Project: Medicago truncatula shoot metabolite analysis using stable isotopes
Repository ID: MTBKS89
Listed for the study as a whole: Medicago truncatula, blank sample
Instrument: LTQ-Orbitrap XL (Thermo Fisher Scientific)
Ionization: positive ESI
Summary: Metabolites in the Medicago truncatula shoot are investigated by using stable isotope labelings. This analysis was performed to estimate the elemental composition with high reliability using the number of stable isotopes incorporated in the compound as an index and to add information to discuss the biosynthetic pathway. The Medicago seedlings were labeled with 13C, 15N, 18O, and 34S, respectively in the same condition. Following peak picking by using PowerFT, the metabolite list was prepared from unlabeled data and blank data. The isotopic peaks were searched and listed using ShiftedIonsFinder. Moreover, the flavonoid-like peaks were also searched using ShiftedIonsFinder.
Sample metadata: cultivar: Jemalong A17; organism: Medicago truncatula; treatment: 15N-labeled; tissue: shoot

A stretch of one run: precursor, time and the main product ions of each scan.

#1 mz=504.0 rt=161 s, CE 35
#m/z  Intensity
187.1  1000

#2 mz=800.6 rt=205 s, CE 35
#m/z  Intensity
638.2  1000

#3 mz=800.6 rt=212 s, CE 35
#m/z  Intensity
412.2  1000

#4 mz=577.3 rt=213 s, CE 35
#m/z  Intensity
174.0  1000

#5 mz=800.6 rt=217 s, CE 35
#m/z  Intensity
236.4  1000

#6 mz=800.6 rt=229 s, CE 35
#m/z  Intensity
705.1  1000
787.1  492

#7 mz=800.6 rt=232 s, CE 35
#m/z  Intensity
234.6  1000

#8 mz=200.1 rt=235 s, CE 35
#m/z  Intensity
198.3  1000

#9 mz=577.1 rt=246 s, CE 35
#m/z  Intensity
158.8  1000

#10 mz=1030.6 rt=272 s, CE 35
#m/z  Intensity
575.5  1000

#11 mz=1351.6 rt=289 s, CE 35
#m/z  Intensity
1266.9  1000

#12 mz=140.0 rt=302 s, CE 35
#m/z  Intensity
95.0  68
96.0  131
97.1  219
98.0  1000
98.9  759
99.9  53
111.0  59
112.0  45
113.0  41
114.0  62
118.2  153
119.2  154
120.1  83
121.0  163
122.1  111
123.0  98
125.9  76
127.1  106
128.1  68
129.2  80
130.2  39
139.9  33

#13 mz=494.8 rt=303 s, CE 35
#m/z  Intensity
337.2  65
353.1  44
362.8  79
381.1  39
396.5  62
430.3  50
439.6  37
448.3  112
448.9  146
451.4  43
453.8  1000
457.3  118
462.2  75
470.9  114
471.7  207
473.0  42
474.2  44
476.8  238
477.5  38
479.0  112
485.4  98
494.8  40

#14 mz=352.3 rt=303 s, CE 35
#m/z  Intensity
127.1  28
128.0  17
172.2  21
243.4  19
261.3  79
272.7  11
279.3  18
295.3  17
297.2  14
307.3  50
308.0  16
309.9  23
312.2  1000
317.5  11
329.4  283
330.2  884
332.9  18
334.6  22
335.3  79
336.3  29
341.4  14
344.1  19

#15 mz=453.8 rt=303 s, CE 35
#m/z  Intensity
141.2  189
213.4  234
243.3  172
297.3  519
321.2  432
325.4  304
326.3  253
331.2  403
338.4  231
363.9  1000
373.4  354
389.9  193
394.2  215
407.1  214
408.4  350
409.3  387
412.4  383
424.1  284
425.5  219
432.4  171
435.1  761
436.1  403

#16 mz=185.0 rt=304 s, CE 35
#m/z  Intensity
94.9  34
113.1  35
121.2  101
123.1  70
124.2  38
127.1  106
139.1  130
140.3  101
141.0  484
143.1  157
144.0  1000
149.2  61
156.1  37
157.1  191
161.9  49
164.2  34
166.2  34
167.1  689
168.2  169
173.2  70
176.3  63
185.1  37

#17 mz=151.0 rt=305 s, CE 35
#m/z  Intensity
110.1  1000
127.9  56
133.1  23

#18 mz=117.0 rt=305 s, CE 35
#m/z  Intensity
71.0  440
72.9  24
74.0  15
75.0  212
88.9  211
98.9  1000
100.0  56

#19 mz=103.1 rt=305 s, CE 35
#m/z  Intensity
57.0  17
59.9  392
75.0  1000
81.9  260
82.6  21
85.0  216
86.1  23
90.8  155
91.5  21
93.9  12

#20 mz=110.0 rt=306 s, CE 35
#m/z  Intensity
65.9  526
67.1  15
68.9  66
81.3  11
81.9  333
87.3  13
89.4  1000
96.3  14
98.3  620
100.9  11

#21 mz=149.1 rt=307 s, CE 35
#m/z  Intensity
85.1  20
131.2  1000

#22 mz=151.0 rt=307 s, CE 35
#m/z  Intensity
110.0  1000
127.9  65
132.1  54
133.1  36

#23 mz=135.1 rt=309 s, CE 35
#m/z  Intensity
62.9  77
73.0  43
89.0  29
107.1  16
117.0  1000

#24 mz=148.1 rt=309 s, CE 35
#m/z  Intensity
84.1  29
85.1  26
130.1  980
131.1  1000

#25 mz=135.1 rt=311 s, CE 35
#m/z  Intensity
63.0  94
73.0  57
89.0  31
107.0  18
117.0  1000

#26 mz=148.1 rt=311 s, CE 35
#m/z  Intensity
84.1  26
85.1  32
130.1  1000
131.1  997

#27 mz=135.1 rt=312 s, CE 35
#m/z  Intensity
63.0  144
73.0  78
89.0  32
107.1  18
117.0  1000

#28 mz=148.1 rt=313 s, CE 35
#m/z  Intensity
84.0  23
85.1  24
130.1  988
131.1  1000

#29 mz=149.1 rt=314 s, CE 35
#m/z  Intensity
85.1  20
131.1  1000

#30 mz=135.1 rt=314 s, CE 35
#m/z  Intensity
62.9  201
73.0  115
89.0  27
107.1  24
117.0  1000

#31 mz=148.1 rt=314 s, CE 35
#m/z  Intensity
84.0  29
85.1  27
130.1  979
131.0  1000

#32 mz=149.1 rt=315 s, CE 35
#m/z  Intensity
85.0  24
131.1  1000

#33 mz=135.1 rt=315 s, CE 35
#m/z  Intensity
62.9  289
73.0  158
89.0  25
107.0  16
117.0  1000

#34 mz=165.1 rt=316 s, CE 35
#m/z  Intensity
103.1  1000

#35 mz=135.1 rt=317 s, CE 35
#m/z  Intensity
63.0  371
73.0  212
89.1  19
107.0  15
117.0  1000

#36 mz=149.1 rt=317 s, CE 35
#m/z  Intensity
85.0  23
131.1  1000

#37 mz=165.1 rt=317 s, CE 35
#m/z  Intensity
103.0  1000

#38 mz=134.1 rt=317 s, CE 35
#m/z  Intensity
61.0  12
62.0  487
63.0  161
72.0  103
73.0  259
88.0  24
116.0  1000
117.1  326

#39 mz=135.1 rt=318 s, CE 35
#m/z  Intensity
62.9  467
73.0  286
89.1  18
117.0  1000

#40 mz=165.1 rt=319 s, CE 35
#m/z  Intensity
75.1  12
103.0  1000

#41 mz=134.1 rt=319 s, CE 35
#m/z  Intensity
61.9  480
63.0  175
72.0  103
73.0  292
88.1  12
116.0  1000
117.0  364

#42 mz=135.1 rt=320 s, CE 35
#m/z  Intensity
63.0  501
73.0  306
89.0  14
117.1  1000

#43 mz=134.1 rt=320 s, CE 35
#m/z  Intensity
61.9  558
63.0  190
72.0  104
73.0  318
88.1  14
116.1  1000
117.0  369

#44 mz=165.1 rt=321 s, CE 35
#m/z  Intensity
103.0  1000

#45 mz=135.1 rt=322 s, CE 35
#m/z  Intensity
62.1  13
62.9  531
73.0  285
117.1  1000

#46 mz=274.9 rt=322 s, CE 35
#m/z  Intensity
122.9  361
190.9  1000
206.8  577

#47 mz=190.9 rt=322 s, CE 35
#m/z  Intensity
122.9  1000

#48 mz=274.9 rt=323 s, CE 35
#m/z  Intensity
123.0  331
190.9  1000
206.9  547

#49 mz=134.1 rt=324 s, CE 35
#m/z  Intensity
61.0  15
62.0  538
63.0  210
72.0  115
73.1  297
116.1  1000
117.0  322

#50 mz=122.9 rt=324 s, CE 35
#m/z  Intensity
76.2  146
79.0  242
81.7  124
95.0  1000
123.0  159

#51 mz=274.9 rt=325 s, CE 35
#m/z  Intensity
123.0  337
190.9  1000
206.9  563

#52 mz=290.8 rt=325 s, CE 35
#m/z  Intensity
122.9  32
206.8  1000

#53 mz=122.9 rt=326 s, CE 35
#m/z  Intensity
76.1  599
81.0  1000
95.0  74
105.1  150
113.0  95
123.1  536

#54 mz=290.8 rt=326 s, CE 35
#m/z  Intensity
122.9  36
206.8  1000

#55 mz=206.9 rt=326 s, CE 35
#m/z  Intensity
122.9  1000

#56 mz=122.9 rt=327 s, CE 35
#m/z  Intensity
94.9  1000
105.4  67

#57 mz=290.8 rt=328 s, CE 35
#m/z  Intensity
122.9  30
206.9  1000

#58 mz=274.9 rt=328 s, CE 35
#m/z  Intensity
122.9  350
190.9  1000
207.0  561

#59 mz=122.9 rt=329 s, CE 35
#m/z  Intensity
81.1  581
95.2  1000

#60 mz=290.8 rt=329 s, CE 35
#m/z  Intensity
122.9  34
206.9  1000

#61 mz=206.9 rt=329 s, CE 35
#m/z  Intensity
122.9  1000

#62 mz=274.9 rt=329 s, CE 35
#m/z  Intensity
122.9  346
191.0  1000
206.8  552

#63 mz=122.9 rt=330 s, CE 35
#m/z  Intensity
81.1  1000
